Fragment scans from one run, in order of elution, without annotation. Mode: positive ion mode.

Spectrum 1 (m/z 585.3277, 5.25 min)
216.1023/999
329.1905/456
284.1636/147
357.1891/135
331.1923/133
229.1559/116
175.0762/106
217.1091/106
132.0523/81
429.1576/76
93.0725/74
198.0878/73
330.1945/72
309.2113/72

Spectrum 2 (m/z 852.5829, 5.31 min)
379.2949/999
361.2851/451
380.3010/255
362.2885/125
365.3160/66
229.1557/32
290.2134/31

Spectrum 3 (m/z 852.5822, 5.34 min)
379.2953/999
361.2833/423
380.2974/294
362.2864/157
365.3017/66
344.2591/38
116.0693/36
351.0795/35
381.2892/32

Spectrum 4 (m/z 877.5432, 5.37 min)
379.2939/999
361.2829/337
380.2989/311
177.0545/147
362.2909/118
147.0452/87
381.3015/53
245.1307/52
365.2964/51
207.0680/44
400.2401/44
208.0559/42
291.1306/42
379.2127/42

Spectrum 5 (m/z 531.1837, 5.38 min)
179.0344/999
180.0356/116
197.0493/100
300.0892/87
299.0954/80
136.0765/71
150.0888/55
287.2357/46
105.0680/45
138.0629/44
125.0970/40
202.0566/39
164.0462/38
239.1596/38

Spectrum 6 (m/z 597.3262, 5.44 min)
238.0854/999
210.0912/612
323.1733/381
256.0977/210
351.1690/182
239.0896/129
116.0689/124
232.1682/103
229.1511/94
197.0817/84
211.0927/80
295.1673/80
228.0992/77
324.1711/70

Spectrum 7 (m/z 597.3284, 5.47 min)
197.0796/999
238.0885/596
323.1746/363
210.0923/240
228.1042/219
239.0852/186
232.1731/172
198.0846/163
211.0965/159
256.0950/137
165.0903/96
230.1176/89
203.1744/87
86.0927/82

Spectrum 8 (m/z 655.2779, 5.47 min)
655.2715/999
165.0901/206
116.0668/97
461.2585/92
653.3300/91
496.2710/89
653.3802/85
199.1449/84
205.0882/78
498.2213/78
211.1428/76
349.2303/76
241.1926/72
186.0806/71

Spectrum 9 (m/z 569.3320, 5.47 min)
200.1068/999
313.1957/367
314.1935/141
164.1013/101
268.1653/87
202.1110/82
343.1969/77
313.1187/70
147.1134/66
323.1440/66
341.1737/65
177.0558/59
200.0278/58
124.1101/57

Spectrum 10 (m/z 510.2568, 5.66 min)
510.2596/999
413.2061/424
138.0517/175
251.1301/168
300.1227/155
281.1261/108
367.1994/99
254.1169/93
414.2128/82
187.0345/73
255.1460/59
364.2161/47
395.2033/45
260.1529/41

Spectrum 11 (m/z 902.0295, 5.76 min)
589.3021/999
590.2993/286
359.2650/140
567.3071/73
591.3011/66
401.2880/64
568.3092/60
741.4570/53
116.0709/51
151.1099/48
217.1365/47
669.3896/47
452.2662/44
147.0384/42

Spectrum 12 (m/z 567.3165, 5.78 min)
226.0857/999
198.0913/671
227.0903/197
151.0755/158
339.1728/104
311.1769/78
199.0909/74
191.0991/65
229.1540/47
141.0201/35
173.1314/30

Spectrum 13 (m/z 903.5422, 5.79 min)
589.3008/999
590.2999/380
211.1446/137
591.3068/89
217.1363/87
245.1327/52
183.1515/52
342.1990/39
452.2598/34
130.0865/31
147.1135/31

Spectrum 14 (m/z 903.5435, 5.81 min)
589.3010/999
590.3007/647
217.1366/217
211.1448/124
589.2397/108
591.3090/106
506.3452/93
245.1315/90
183.1496/82
589.2030/81
342.1740/78
217.0996/74
425.2760/73
312.1885/70

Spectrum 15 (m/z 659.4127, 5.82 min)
659.4106/999
481.3247/115
657.3843/97
165.0930/77
233.1886/60
409.3400/59
288.1231/56
111.0789/52
187.1482/52
277.1209/50
341.2154/48
123.0585/47
227.1781/47
583.3415/47

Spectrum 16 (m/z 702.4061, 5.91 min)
333.1802/999
334.1825/199
287.1769/103
474.2615/79
229.1533/70
361.1732/51
116.0705/36
428.2572/32
587.3369/32
309.1204/31
199.1820/30

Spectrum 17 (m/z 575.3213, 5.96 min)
271.1798/999
299.1746/453
399.2528/207
272.1838/186
319.1860/147
172.1144/137
400.2536/120
124.1134/119
300.1783/103
229.1570/93
158.0996/78
347.1760/72
412.2603/70
255.2080/68

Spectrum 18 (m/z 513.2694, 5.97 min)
123.0429/999
305.2112/792
147.0430/188
277.2175/109
180.1043/99
149.0574/96
137.0502/90
513.2735/83
370.2176/77
189.0566/73
201.0917/72
511.3288/71
221.1277/70
319.2519/70

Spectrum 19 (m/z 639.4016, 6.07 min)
165.0914/999
151.0769/293
467.3105/255
166.0974/193
191.1021/146
175.0755/140
427.3528/82
217.1312/67
291.0861/67
109.1025/67
193.1210/67
205.1245/66
121.1034/65
400.2568/58

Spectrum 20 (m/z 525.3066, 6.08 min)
184.0754/999
269.1659/350
185.0807/174
270.1674/125
297.1633/102
175.1473/44
235.0946/39
123.1129/37
327.1854/37
297.1370/35
240.2013/34
116.0682/34
133.0996/34
86.0995/33

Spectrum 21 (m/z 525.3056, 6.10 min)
184.0746/999
269.1637/448
185.0756/161
149.1358/105
95.0859/95
297.1696/88
522.3507/76
147.1195/69
228.1079/60
125.0631/59
365.2439/57
177.1223/56
333.2407/53
425.2849/51

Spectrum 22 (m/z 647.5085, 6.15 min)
279.2325/999
261.2225/276
297.2404/230
280.2343/210
199.0227/137
262.2234/69
243.2101/67
223.1689/65
109.1017/64
173.1299/52
135.1185/50
121.1024/49
161.1322/49
123.1174/46

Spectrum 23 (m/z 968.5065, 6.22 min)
968.5070/999
549.2720/67
177.0601/65
387.1822/49
153.0977/47
362.2822/47
961.8372/44
175.1139/43
966.5756/42
434.2062/40
511.3259/38
550.2276/38
133.0692/38
246.1552/38

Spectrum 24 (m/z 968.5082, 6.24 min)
968.5169/999
925.4801/99
772.5889/91
135.1184/78
924.4959/78
337.1109/71
238.1677/67
965.5376/67
133.0608/66
927.4980/64
617.2475/59
583.2491/56
275.1995/55
207.0563/54

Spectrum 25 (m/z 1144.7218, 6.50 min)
520.3384/999
521.3451/311
184.0741/119
522.3422/90
542.3104/83
502.3362/74
104.1070/59
520.1934/51
543.3215/47
310.1751/38
399.3325/35
605.3308/34
387.3071/33
520.2507/33

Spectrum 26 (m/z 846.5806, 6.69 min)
518.3200/999
104.1071/461
459.2527/387
519.3257/265
520.3269/99
184.0753/76
460.2453/56
146.9797/35
518.2047/33
146.1043/32

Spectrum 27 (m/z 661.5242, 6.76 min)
279.2324/999
297.2423/283
280.2307/275
261.2200/216
109.1016/171
485.3575/159
243.2121/132
486.3604/91
483.3316/78
293.2446/77
201.1648/76
173.1295/75
155.1024/73
483.3887/69

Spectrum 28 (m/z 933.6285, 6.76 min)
496.3382/999
497.3418/331
184.0735/118
438.3028/89
478.3307/54
333.2370/50
456.1487/43
244.1138/41
738.4780/40
577.3154/38
371.3031/38
518.3386/34

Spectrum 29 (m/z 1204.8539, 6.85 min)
544.3351/999
545.3362/266
522.3577/116
546.3416/90
104.1037/72
544.2557/44
523.3608/39
518.3166/37
522.2282/32
370.2954/31
542.3089/30

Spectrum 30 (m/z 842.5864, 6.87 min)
544.3392/999
485.2688/380
545.3389/250
104.1071/215
486.2756/87
546.3416/62
522.3659/40
544.2176/36

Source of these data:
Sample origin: Mus musculus
Instrument: maXis
Preparation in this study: Frozen tissue extracted with methanol-water (7:3), sulfadimethoxine internal standard; reverse phase C18 LC, ESI positive, maXis Impact HD QTOF.
Extract: methanol-water (7:3)
Background: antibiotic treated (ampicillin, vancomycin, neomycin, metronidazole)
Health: healthy
Material: feces
Method: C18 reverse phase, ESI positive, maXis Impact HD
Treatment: vehicle gavage
Project: Antibiotic Mice All Tissue
